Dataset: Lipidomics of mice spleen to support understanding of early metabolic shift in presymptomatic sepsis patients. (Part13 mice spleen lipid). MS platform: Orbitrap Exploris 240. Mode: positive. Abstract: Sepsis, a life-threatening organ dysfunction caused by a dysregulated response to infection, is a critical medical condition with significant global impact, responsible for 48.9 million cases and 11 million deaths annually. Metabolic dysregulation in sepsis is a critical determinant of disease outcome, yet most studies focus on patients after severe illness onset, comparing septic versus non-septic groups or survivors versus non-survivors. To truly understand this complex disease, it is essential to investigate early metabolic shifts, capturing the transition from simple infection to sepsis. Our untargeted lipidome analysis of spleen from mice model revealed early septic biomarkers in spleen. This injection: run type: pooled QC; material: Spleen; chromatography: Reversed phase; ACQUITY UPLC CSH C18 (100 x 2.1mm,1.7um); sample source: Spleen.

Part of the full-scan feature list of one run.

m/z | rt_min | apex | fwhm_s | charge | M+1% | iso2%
910.510 | 7.62 | 5.5e5 | 12 | - | - | -
838.513 | 7.62 | 5.0e5 | 10 | - | - | -
816.621 | 7.62 | 4.4e5 | 11 | - | - | -
1190.322 | 7.62 | 4.4e5 | 5 | - | - | -
227.451 | 7.62 | 3.8e5 | 9 | - | - | -
777.540 | 7.63 | 1.2e6 | 7 | 2 | 94 | -
816.557 | 7.63 | 5.8e5 | 8 | - | - | -
811.540 | 7.63 | 5.6e5 | 8 | 2 | 119 | -
1184.336 | 7.63 | 4.8e5 | 6 | - | - | -
1156.322 | 7.63 | 4.7e5 | 6 | 2 | 201 | -
672.153 | 7.64 | 1.7e6 | 8 | - | - | -
842.522 | 7.64 | 1.5e6 | 11 | 1 | 53 | -
203.086 | 7.64 | 1.2e6 | 14 | - | - | -
1148.841 | 7.64 | 8.7e5 | 6 | 2 | 106 | -
803.249 | 7.64 | 7.5e5 | 8 | - | - | -
203.081 | 7.64 | 7.4e5 | 11 | - | - | -
1182.333 | 7.64 | 7.0e5 | 6 | 2 | 110 | -
865.530 | 7.64 | 5.9e5 | 10 | - | - | -
987.220 | 7.64 | 5.3e5 | 8 | 1 | 83 | -
986.220 | 7.64 | 5.1e5 | 25 | - | - | -
721.557 | 7.65 | 9.9e5 | 8 | - | - | -
802.245 | 7.65 | 8.7e5 | 10 | - | - | -
686.182 | 7.65 | 7.6e5 | 8 | 1 | 66 | 56
917.545 | 7.65 | 7.4e5 | 9 | - | - | -
791.249 | 7.65 | 6.1e5 | 7 | - | - | -
914.529 | 7.65 | 5.0e5 | 8 | - | - | -
910.219 | 7.65 | 4.9e5 | 17 | - | - | -
911.510 | 7.65 | 4.9e5 | 6 | - | - | -
789.543 | 7.65 | 4.8e5 | 10 | - | - | -
725.166 | 7.65 | 4.8e5 | 8 | - | - | -
878.521 | 7.65 | 4.8e5 | 8 | - | - | -
726.162 | 7.65 | 4.6e5 | 7 | - | - | -
781.055 | 7.67 | 1.2e6 | 6 | - | - | -
769.556 | 7.67 | 1.0e6 | 7 | 1 | 64 | -
758.222 | 7.67 | 9.0e5 | 8 | 1 | 70 | -
862.287 | 7.67 | 7.0e5 | 12 | 1 | 84 | 82
399.264 | 7.67 | 6.7e5 | 8 | - | - | -
711.204 | 7.67 | 5.3e5 | 7 | - | - | -
817.622 | 7.67 | 5.1e5 | 10 | - | - | -
712.205 | 7.67 | 4.9e5 | 6 | - | - | -
727.163 | 7.67 | 4.7e5 | 3 | - | - | -
849.546 | 7.67 | 4.1e5 | 10 | - | - | -
797.161 | 7.68 | 3.5e6 | 8 | 1 | 68 | 69
833.294 | 7.68 | 7.3e5 | 6 | - | - | -
834.297 | 7.68 | 6.7e5 | 6 | - | - | -
748.260 | 7.68 | 3.5e5 | 8 | - | - | -
818.279 | 7.69 | 4.6e6 | 9 | 1 | 82 | 64
781.187 | 7.69 | 3.0e6 | 8 | 1 | 73 | 67
832.296 | 7.69 | 8.3e5 | 6 | - | - | -
673.155 | 7.69 | 5.9e5 | 8 | - | - | -
713.199 | 7.69 | 3.2e5 | 4 | - | - | -
790.248 | 7.71 | 9.1e5 | 5 | - | - | -
668.176 | 7.71 | 4.0e5 | 6 | - | - | -
667.177 | 7.72 | 4.9e5 | 10 | - | - | -
792.244 | 7.72 | 4.3e5 | 6 | 1 | 65 | -
690.508 | 7.74 | 9.4e5 | 9 | 1 | 45 | -
1001.269 | 7.75 | 3.9e5 | 12 | 1 | 97 | -
878.283 | 7.79 | 6.1e5 | 7 | 1 | 69 | -
1076.286 | 7.79 | 4.2e5 | 7 | 1 | 61 | 29
1000.270 | 7.80 | 3.7e5 | 10 | - | - | -
724.528 | 7.81 | 4.0e5 | 10 | 1 | 50 | -
714.250 | 7.81 | 3.8e5 | 8 | - | - | -
1075.290 | 7.81 | 3.7e5 | 8 | - | - | -
686.219 | 7.82 | 1.2e6 | 12 | - | - | -
906.312 | 7.82 | 6.0e5 | 9 | 1 | 84 | -
742.283 | 7.83 | 1.3e6 | 6 | 1 | 60 | -
688.216 | 7.83 | 6.2e5 | 10 | - | - | -
300.144 | 7.83 | 4.4e5 | 22 | - | - | -
873.161 | 7.84 | 5.5e5 | 8 | 1 | 81 | 89
894.277 | 7.85 | 1.3e6 | 8 | - | - | -
969.260 | 7.85 | 7.2e5 | 7 | - | - | -
942.229 | 7.85 | 6.0e5 | 9 | - | - | -
721.163 | 7.85 | 4.6e5 | 9 | 1 | 64 | 79
909.294 | 7.86 | 1.8e6 | 8 | 1 | 84 | 40
717.590 | 7.86 | 1.3e6 | 9 | 1 | 46 | -
593.158 | 7.86 | 1.1e6 | 7 | 1 | 54 | 31
896.276 | 7.86 | 9.1e5 | 8 | 1 | 52 | -
968.258 | 7.86 | 6.9e5 | 8 | - | - | -
954.245 | 7.86 | 3.6e5 | 8 | - | - | -
857.227 | 7.86 | 3.3e5 | 8 | - | - | -
912.198 | 7.87 | 1.5e6 | 8 | 1 | 78 | 81
816.551 | 7.87 | 1.2e6 | 8 | 1 | 57 | -
566.457 | 7.87 | 7.3e5 | 7 | 1 | 40 | -
857.185 | 7.87 | 7.0e5 | 9 | 1 | 64 | 60
810.525 | 7.87 | 4.9e5 | 9 | - | - | -
817.191 | 7.87 | 4.7e5 | 6 | 1 | 79 | 57
868.539 | 7.87 | 4.5e5 | 11 | 1 | 42 | -
371.241 | 7.87 | 4.0e5 | 11 | - | - | -
955.245 | 7.87 | 3.9e5 | 8 | 1 | 76 | -
880.261 | 7.88 | 3.1e6 | 6 | 1 | 87 | 67
908.293 | 7.88 | 1.8e6 | 9 | - | - | -
820.585 | 7.88 | 1.7e6 | 7 | 1 | 45 | 12
822.541 | 7.88 | 1.6e6 | 7 | 1 | 61 | 18
940.228 | 7.88 | 1.1e6 | 6 | 1 | 81 | -
895.278 | 7.88 | 9.5e5 | 9 | - | - | -
778.473 | 7.88 | 5.1e5 | 8 | 1 | 50 | -
943.228 | 7.88 | 4.5e5 | 8 | 1 | 65 | -
874.557 | 7.88 | 4.0e5 | 5 | 1 | 46 | -
872.556 | 7.88 | 3.4e5 | 8 | 1 | 44 | -
843.636 | 7.88 | 3.4e5 | 8 | - | - | -
940.544 | 7.88 | 3.3e5 | 5 | 1 | 61 | 58
762.504 | 7.89 | 1.7e6 | 7 | 1 | 44 | 18
856.583 | 7.89 | 1.3e6 | 6 | 1 | 51 | 17
856.228 | 7.89 | 9.8e5 | 8 | - | - | -
970.257 | 7.89 | 5.2e5 | 8 | 1 | 74 | 39
1480.040 | 7.89 | 4.0e5 | 5 | 1 | 98 | -
813.610 | 7.90 | 4.1e5 | 8 | 1 | 50 | -
774.545 | 7.90 | 3.9e5 | 8 | - | - | -
746.570 | 7.90 | 3.4e5 | 10 | - | - | -
723.563 | 7.92 | 3.5e5 | 5 | - | - | -
842.633 | 7.94 | 3.6e5 | 9 | - | - | -
760.202 | 7.97 | 1.9e6 | 12 | - | - | -
861.619 | 7.97 | 4.6e5 | 4 | - | - | -
1164.138 | 7.99 | 1.3e6 | 6 | - | - | -
1222.199 | 8.00 | 1.1e6 | 3 | - | - | -
1220.200 | 8.01 | 1.1e6 | 6 | - | - | -
1165.137 | 8.02 | 1.4e6 | 6 | - | - | -
628.195 | 8.02 | 8.4e5 | 5 | - | - | -
817.213 | 8.04 | 4.2e6 | 8 | 1 | 50 | -
285.010 | 8.04 | 4.0e6 | 7 | - | - | -
356.070 | 8.04 | 3.3e6 | 8 | - | - | -
925.114 | 8.04 | 2.9e6 | 10 | - | - | -
746.173 | 8.04 | 2.3e6 | 8 | 1 | 39 | -
308.026 | 8.04 | 2.2e6 | 7 | - | - | -
975.280 | 8.04 | 1.3e6 | 8 | 1 | 78 | -
1167.134 | 8.04 | 1.2e6 | 6 | - | - | -
907.314 | 8.04 | 1.1e6 | 8 | - | - | -
227.452 | 8.04 | 9.6e5 | 7 | - | - | -
281.051 | 8.04 | 9.3e5 | 9 | - | - | -
911.247 | 8.04 | 9.1e5 | 8 | - | - | -
266.999 | 8.04 | 8.8e5 | 10 | - | - | -
270.975 | 8.04 | 7.3e5 | 10 | - | - | -
268.978 | 8.05 | 4.6e6 | 8 | - | - | -
371.101 | 8.05 | 3.1e6 | 7 | 1 | 31 | -
429.089 | 8.05 | 3.1e6 | 8 | 1 | 44 | 27
231.571 | 8.05 | 1.5e6 | 8 | - | - | -
223.064 | 8.05 | 1.4e6 | 10 | - | - | -
227.022 | 8.05 | 1.2e6 | 7 | - | - | -
892.293 | 8.05 | 1.1e6 | 10 | - | - | -
855.247 | 8.05 | 9.8e5 | 5 | - | - | -
231.820 | 8.05 | 9.4e5 | 9 | - | - | -
231.442 | 8.05 | 8.2e5 | 4 | - | - | -
203.086 | 8.06 | 3.8e6 | 8 | - | - | -
939.287 | 8.06 | 3.4e6 | 8 | 1 | 92 | 69
225.043 | 8.06 | 2.8e6 | 8 | - | - | -
878.283 | 8.06 | 2.3e6 | 10 | - | - | -
909.247 | 8.06 | 1.7e6 | 5 | - | - | -
231.321 | 8.06 | 1.7e6 | 8 | - | - | -
880.281 | 8.06 | 1.6e6 | 6 | - | - | -
231.314 | 8.06 | 1.3e6 | 7 | - | - | -
248.059 | 8.06 | 1.1e6 | 11 | - | - | -
231.563 | 8.06 | 1.1e6 | 7 | - | - | -
227.449 | 8.06 | 9.7e5 | 8 | - | - | -
269.978 | 8.06 | 9.4e5 | 9 | - | - | -
519.139 | 8.06 | 9.0e5 | 7 | - | - | -
965.297 | 8.07 | 4.2e6 | 9 | - | - | -
816.214 | 8.07 | 4.0e6 | 10 | - | - | -
951.281 | 8.07 | 3.9e6 | 8 | - | - | -
926.112 | 8.07 | 2.6e6 | 10 | - | - | -
938.287 | 8.07 | 2.6e6 | 10 | - | - | -
231.071 | 8.07 | 2.4e6 | 8 | - | - | -
445.120 | 8.07 | 2.0e6 | 7 | - | - | -
300.062 | 8.07 | 1.6e6 | 7 | - | - | -
1221.204 | 8.07 | 1.4e6 | 8 | - | - | -
950.284 | 8.07 | 1.3e6 | 7 | - | - | -
906.314 | 8.07 | 1.3e6 | 9 | - | - | -
231.064 | 8.07 | 1.3e6 | 8 | - | - | -
341.018 | 8.07 | 1.0e6 | 8 | - | - | -
860.615 | 8.07 | 1.0e6 | 12 | - | - | -
924.114 | 8.08 | 3.5e6 | 10 | - | - | -
833.224 | 8.08 | 2.8e6 | 8 | 1 | 85 | 70
986.330 | 8.08 | 2.6e6 | 6 | - | - | -
933.267 | 8.08 | 1.6e6 | 9 | - | - | -
357.067 | 8.09 | 1.4e6 | 9 | - | - | -
760.576 | 8.09 | 1.0e6 | 5 | - | - | -
653.125 | 8.10 | 2.9e6 | 9 | 1 | 60 | 55
879.284 | 8.10 | 1.8e6 | 10 | - | - | -
283.030 | 8.10 | 1.1e6 | 8 | - | - | -
732.553 | 8.10 | 6.8e5 | 20 | - | - | -
301.059 | 8.11 | 7.6e5 | 4 | - | - | -
927.363 | 8.12 | 2.7e6 | 3 | - | - | -
796.585 | 8.13 | 1.7e6 | 9 | 1 | 54 | -
893.298 | 8.13 | 9.2e5 | 5 | - | - | -
788.518 | 8.14 | 1.3e6 | 7 | 1 | 33 | -
912.219 | 8.14 | 7.9e5 | 6 | - | - | -
884.259 | 8.17 | 4.1e6 | 9 | - | - | -
747.153 | 8.17 | 1.2e6 | 7 | - | - | -
878.241 | 8.17 | 1.1e6 | 7 | - | - | -
886.258 | 8.17 | 6.3e5 | 8 | - | - | -
746.153 | 8.18 | 1.5e6 | 7 | - | - | -
867.247 | 8.18 | 8.6e5 | 8 | 1 | 82 | -
745.262 | 8.18 | 4.9e5 | 7 | - | - | -
554.176 | 8.18 | 4.6e5 | 25 | - | - | -
826.702 | 8.18 | 4.0e5 | 4 | - | - | -
837.566 | 8.18 | 3.5e5 | 7 | - | - | -
692.559 | 8.19 | 2.7e6 | 9 | 1 | 47 | -
775.595 | 8.19 | 1.9e6 | 9 | 1 | 39 | -
866.246 | 8.19 | 9.0e5 | 8 | - | - | -
745.153 | 8.20 | 1.6e6 | 5 | - | - | -
791.571 | 8.20 | 5.1e5 | 7 | - | - | -
727.144 | 8.20 | 3.2e5 | 6 | - | - | -
885.260 | 8.21 | 1.6e6 | 8 | - | - | -
879.243 | 8.21 | 1.1e6 | 8 | - | - | -
858.228 | 8.21 | 1.0e6 | 7 | - | - | -
923.310 | 8.21 | 3.8e5 | 7 | - | - | -
809.588 | 8.22 | 2.8e6 | 13 | - | - | -
738.505 | 8.22 | 5.3e5 | 8 | 1 | 60 | -
852.124 | 8.22 | 3.6e5 | 6 | - | - | -
792.552 | 8.24 | 1.5e6 | 9 | 1 | 43 | 22
1220.199 | 8.24 | 1.2e6 | 9 | 1 | 110 | -
224.128 | 8.24 | 1.1e6 | 299 | - | - | -
300.145 | 8.24 | 5.1e5 | 57 | - | - | -
647.459 | 8.24 | 4.1e5 | 5 | - | - | -
704.212 | 8.24 | 3.9e5 | 5 | 1 | 37 | -
1164.138 | 8.25 | 1.9e6 | 8 | 1 | 112 | -
1192.167 | 8.25 | 6.3e5 | 6 | 1 | 74 | 99
746.260 | 8.25 | 4.0e5 | 9 | - | - | -
840.588 | 8.26 | 4.9e5 | 9 | - | - | -
806.568 | 8.27 | 1.4e6 | 11 | 1 | 69 | -
788.557 | 8.27 | 8.8e5 | 8 | 1 | 52 | -
832.582 | 8.27 | 5.8e5 | 10 | 1 | 56 | -
822.541 | 8.27 | 3.6e5 | 8 | 1 | 54 | -
797.162 | 8.29 | 5.0e5 | 7 | - | - | -
741.195 | 8.30 | 2.9e6 | 8 | - | - | -
742.196 | 8.30 | 2.4e6 | 8 | 1 | 69 | 29
1105.171 | 8.30 | 1.8e6 | 8 | 1 | 99 | 69
1104.171 | 8.30 | 1.6e6 | 10 | - | - | -
986.220 | 8.30 | 6.2e5 | 14 | 1 | 94 | 79
804.265 | 8.31 | 2.4e6 | 8 | 1 | 75 | 63
818.278 | 8.31 | 1.4e6 | 11 | 1 | 72 | -
821.617 | 8.31 | 8.9e5 | 12 | 1 | 37 | -
1160.233 | 8.31 | 5.7e5 | 7 | 1 | 92 | 87
792.494 | 8.31 | 4.6e5 | 9 | 1 | 51 | -
834.295 | 8.31 | 3.9e5 | 7 | 1 | 41 | -
786.476 | 8.32 | 7.5e5 | 8 | 1 | 53 | 24
854.461 | 8.32 | 4.3e5 | 10 | 1 | 51 | -
371.240 | 8.32 | 4.2e5 | 20 | - | - | -
1132.200 | 8.32 | 3.2e5 | 8 | 1 | 76 | 74
770.510 | 8.33 | 2.0e6 | 9 | 1 | 48 | 15
781.187 | 8.33 | 4.3e5 | 9 | - | - | -
821.279 | 8.34 | 4.8e5 | 10 | - | - | -
832.295 | 8.34 | 4.6e5 | 7 | 1 | 67 | -
985.236 | 8.34 | 3.4e5 | 12 | - | - | -
910.219 | 8.35 | 4.3e6 | 8 | 1 | 83 | 78
968.259 | 8.35 | 1.2e6 | 9 | 1 | 81 | 72
966.285 | 8.35 | 1.0e6 | 7 | 1 | 81 | -
861.620 | 8.35 | 5.6e5 | 10 | - | - | -
728.266 | 8.35 | 4.4e5 | 8 | - | - | -
984.236 | 8.35 | 3.3e5 | 14 | - | - | -
506.493 | 8.36 | 3.7e5 | 8 | 1 | 29 | -
524.504 | 8.37 | 4.5e5 | 8 | - | - | -
941.230 | 8.38 | 7.5e5 | 9 | 1 | 82 | 55
940.229 | 8.38 | 7.2e5 | 10 | - | - | -
729.267 | 8.38 | 3.5e5 | 7 | - | - | -
793.595 | 8.39 | 1.1e6 | 15 | - | - | -
804.225 | 8.39 | 3.9e5 | 7 | 1 | 74 | 50
954.244 | 8.39 | 3.7e5 | 9 | - | - | -
971.258 | 8.40 | 4.8e5 | 10 | 1 | 53 | 23
860.617 | 8.42 | 7.7e5 | 12 | - | - | -
864.230 | 8.43 | 3.4e5 | 13 | - | - | -
836.198 | 8.45 | 8.0e5 | 12 | 1 | 78 | 67
778.538 | 8.45 | 6.7e5 | 9 | 1 | 46 | 21
814.560 | 8.48 | 2.5e6 | 10 | 1 | 47 | 14
792.553 | 8.48 | 1.3e6 | 9 | 1 | 48 | 19
838.560 | 8.50 | 9.1e5 | 11 | 1 | 50 | 18
764.520 | 8.50 | 3.3e5 | 12 | 1 | 45 | -
718.575 | 8.51 | 4.4e6 | 26 | 1 | 45 | 11
967.313 | 8.51 | 4.0e5 | 14 | - | - | -
702.213 | 8.51 | 3.5e5 | 5 | - | - | -
844.622 | 8.53 | 3.4e5 | 12 | - | - | -
1029.226 | 8.53 | 3.2e5 | 7 | 1 | 92 | 51
1044.204 | 8.54 | 5.1e5 | 9 | 1 | 92 | 96
796.527 | 8.57 | 4.8e5 | 12 | - | - | -
596.169 | 8.58 | 1.2e6 | 8 | 1 | 56 | 41
1064.214 | 8.60 | 3.2e5 | 16 | - | - | -
822.600 | 8.63 | 7.9e5 | 13 | 1 | 52 | 15
779.614 | 8.63 | 4.4e5 | 7 | 1 | 44 | -
724.528 | 8.64 | 5.3e5 | 11 | 1 | 49 | -
790.572 | 8.67 | 9.5e5 | 10 | 1 | 54 | -
742.575 | 8.68 | 9.7e5 | 10 | 1 | 48 | -
982.185 | 8.69 | 2.3e6 | 8 | 1 | 97 | 90
996.201 | 8.69 | 1.2e6 | 9 | 1 | 88 | 88
750.543 | 8.70 | 2.3e6 | 10 | 1 | 48 | -
1010.216 | 8.70 | 2.2e6 | 9 | 1 | 94 | 85
880.261 | 8.70 | 6.0e5 | 13 | 1 | 84 | 66
938.247 | 8.70 | 4.2e5 | 12 | 1 | 79 | -
910.218 | 8.71 | 1.3e6 | 13 | 1 | 88 | 87
975.083 | 8.71 | 5.1e5 | 9 | 1 | 85 | 87
852.231 | 8.72 | 1.2e6 | 11 | 1 | 77 | 70
1074.287 | 8.72 | 8.8e5 | 9 | 1 | 100 | 104
875.182 | 8.72 | 8.4e5 | 9 | 1 | 89 | 81
729.267 | 8.72 | 3.9e5 | 15 | - | - | -
728.266 | 8.77 | 6.0e5 | 15 | - | - | -
711.566 | 8.81 | 5.5e5 | 8 | 1 | 47 | -
760.201 | 8.83 | 9.1e5 | 9 | 1 | 76 | 52
772.585 | 8.85 | 4.0e6 | 11 | 1 | 47 | 13
766.538 | 8.85 | 1.4e6 | 11 | 1 | 52 | -
768.553 | 8.85 | 7.1e5 | 9 | - | - | -
932.623 | 8.86 | 5.5e5 | 9 | 1 | 60 | 22
742.538 | 8.88 | 1.6e6 | 11 | 1 | 50 | -
1149.306 | 8.88 | 6.2e5 | 8 | 1 | 92 | 68
1148.306 | 8.89 | 5.1e5 | 11 | - | - | -
817.591 | 8.91 | 1.5e6 | 13 | - | - | -
777.562 | 8.91 | 7.5e5 | 11 | 1 | 27 | -
800.559 | 8.91 | 7.3e5 | 10 | - | - | -
912.199 | 8.94 | 5.6e5 | 6 | 1 | 79 | 77
984.238 | 8.94 | 3.7e5 | 10 | - | - | -
816.588 | 8.96 | 3.4e6 | 13 | - | - | -
1160.233 | 8.96 | 2.9e6 | 10 | 1 | 114 | -
797.616 | 8.96 | 2.5e6 | 15 | - | - | -
1147.218 | 8.96 | 8.8e5 | 10 | 1 | 90 | 58
1146.216 | 8.96 | 7.4e5 | 10 | - | - | -
818.599 | 8.96 | 5.7e5 | 13 | - | - | -
985.237 | 8.96 | 3.7e5 | 14 | 1 | 99 | -
1132.201 | 8.97 | 1.5e6 | 10 | 1 | 100 | 104
762.477 | 8.97 | 1.2e6 | 10 | - | - | -
768.494 | 8.97 | 6.3e5 | 9 | - | - | -
801.562 | 8.97 | 3.8e5 | 11 | 1 | 37 | -
886.632 | 8.99 | 3.1e6 | 9 | 1 | 54 | 20
746.510 | 9.00 | 3.8e6 | 8 | 1 | 42 | -
832.584 | 9.00 | 2.6e6 | 8 | 1 | 51 | -
821.625 | 9.00 | 2.5e6 | 10 | 1 | 28 | -
1448.049 | 9.00 | 1.8e6 | 7 | 1 | 90 | 46
1110.170 | 9.00 | 6.8e5 | 10 | - | - | -
848.557 | 9.00 | 6.5e5 | 8 | 1 | 53 | -
799.603 | 9.00 | 6.1e5 | 18 | - | - | -
371.241 | 9.00 | 5.7e5 | 12 | - | - | -
830.463 | 9.00 | 5.7e5 | 9 | 1 | 50 | -
808.481 | 9.00 | 4.7e5 | 10 | - | - | -
769.497 | 9.00 | 3.2e5 | 9 | 1 | 31 | -
763.480 | 9.02 | 5.2e5 | 9 | - | - | -
746.597 | 9.04 | 3.0e6 | 13 | 1 | 21 | -
982.312 | 9.04 | 2.1e6 | 7 | 1 | 77 | 70
766.573 | 9.04 | 1.5e6 | 12 | 1 | 50 | -
753.586 | 9.04 | 1.4e6 | 9 | 1 | 49 | 14
954.282 | 9.04 | 1.4e6 | 7 | 1 | 91 | 74
872.556 | 9.04 | 5.9e5 | 8 | 1 | 58 | -
1072.234 | 9.04 | 5.3e5 | 7 | 1 | 91 | -
886.341 | 9.04 | 3.9e5 | 7 | - | - | -
1047.201 | 9.05 | 2.6e6 | 14 | 1 | 67 | -
716.249 | 9.05 | 1.2e6 | 8 | - | - | -
1100.268 | 9.05 | 7.9e5 | 15 | - | - | -
856.583 | 9.06 | 2.3e6 | 9 | 1 | 54 | 24
1102.263 | 9.06 | 7.2e5 | 17 | 1 | 83 | 47
949.177 | 9.06 | 3.2e5 | 5 | - | - | -
928.249 | 9.08 | 4.5e6 | 10 | 1 | 58 | 30
798.600 | 9.08 | 1.3e6 | 16 | - | - | -
968.296 | 9.08 | 8.3e5 | 8 | 1 | 95 | 77
801.161 | 9.08 | 8.0e5 | 8 | - | - | -
1075.291 | 9.08 | 6.0e5 | 9 | 1 | 91 | -
1460.096 | 9.08 | 5.1e5 | 8 | - | - | -
947.180 | 9.08 | 3.8e5 | 5 | - | - | -
955.153 | 9.08 | 3.7e5 | 8 | - | - | -
1474.064 | 9.08 | 3.5e5 | 6 | 1 | 123 | -
714.250 | 9.09 | 2.3e6 | 7 | 1 | 65 | -
910.220 | 9.09 | 1.5e6 | 8 | 1 | 79 | 53
802.161 | 9.09 | 8.0e5 | 10 | 1 | 68 | 40
908.240 | 9.09 | 5.9e5 | 8 | - | - | -
1074.291 | 9.09 | 5.2e5 | 8 | - | - | -
958.278 | 9.10 | 3.4e5 | 7 | - | - | -
803.551 | 9.10 | 3.4e5 | 3 | - | - | -
909.227 | 9.11 | 9.5e5 | 10 | - | - | -
841.527 | 9.11 | 5.9e5 | 13 | - | - | -
913.219 | 9.11 | 5.4e5 | 6 | - | - | -
717.248 | 9.11 | 5.1e5 | 8 | - | - | -
806.567 | 9.11 | 4.7e5 | 7 | - | - | -
745.261 | 9.11 | 3.6e5 | 6 | - | - | -
1458.088 | 9.12 | 1.5e6 | 6 | 1 | 98 | -
792.554 | 9.12 | 1.4e6 | 9 | 1 | 51 | -
890.529 | 9.12 | 7.5e5 | 15 | - | - | -
834.497 | 9.12 | 5.8e5 | 14 | - | - | -
954.153 | 9.12 | 5.2e5 | 10 | - | - | -
1074.229 | 9.12 | 5.1e5 | 10 | - | - | -
754.540 | 9.13 | 2.9e6 | 10 | 1 | 44 | -
807.661 | 9.14 | 8.2e5 | 12 | 1 | 76 | -
386.762 | 9.14 | 8.1e5 | 10 | 2 | 66 | -
814.514 | 9.14 | 6.2e5 | 10 | - | - | -
702.212 | 9.14 | 5.4e5 | 53 | - | - | -
739.587 | 9.14 | 4.6e5 | 11 | - | - | -
824.543 | 9.15 | 1.2e6 | 13 | 1 | 60 | -
787.538 | 9.15 | 9.4e5 | 3 | 2 | 66 | -
893.540 | 9.15 | 7.9e5 | 14 | - | - | -
1101.269 | 9.15 | 7.8e5 | 14 | - | - | -
761.534 | 9.15 | 6.7e5 | 9 | 2 | 88 | -
1113.845 | 9.15 | 6.6e5 | 8 | - | - | -
886.511 | 9.15 | 6.5e5 | 14 | - | - | -
823.635 | 9.15 | 5.6e5 | 9 | - | - | -
1484.104 | 9.16 | 2.8e6 | 9 | 1 | 79 | 43
818.524 | 9.16 | 1.7e6 | 11 | 1 | 46 | -
754.046 | 9.16 | 1.6e6 | 9 | - | - | -
768.552 | 9.16 | 1.5e6 | 10 | 1 | 53 | 29
1112.338 | 9.16 | 1.1e6 | 7 | 2 | 144 | -
1490.115 | 9.16 | 1.0e6 | 8 | 1 | 69 | -
1123.832 | 9.16 | 8.6e5 | 8 | 2 | 75 | -
716.915 | 9.16 | 6.5e5 | 7 | - | - | -
1129.315 | 9.16 | 5.7e5 | 7 | - | - | -
860.615 | 9.17 | 2.4e6 | 10 | 1 | 60 | -
745.558 | 9.17 | 2.3e6 | 7 | 2 | 82 | -
757.052 | 9.17 | 1.6e6 | 9 | - | - | -
1120.322 | 9.17 | 1.2e6 | 5 | 2 | 127 | -
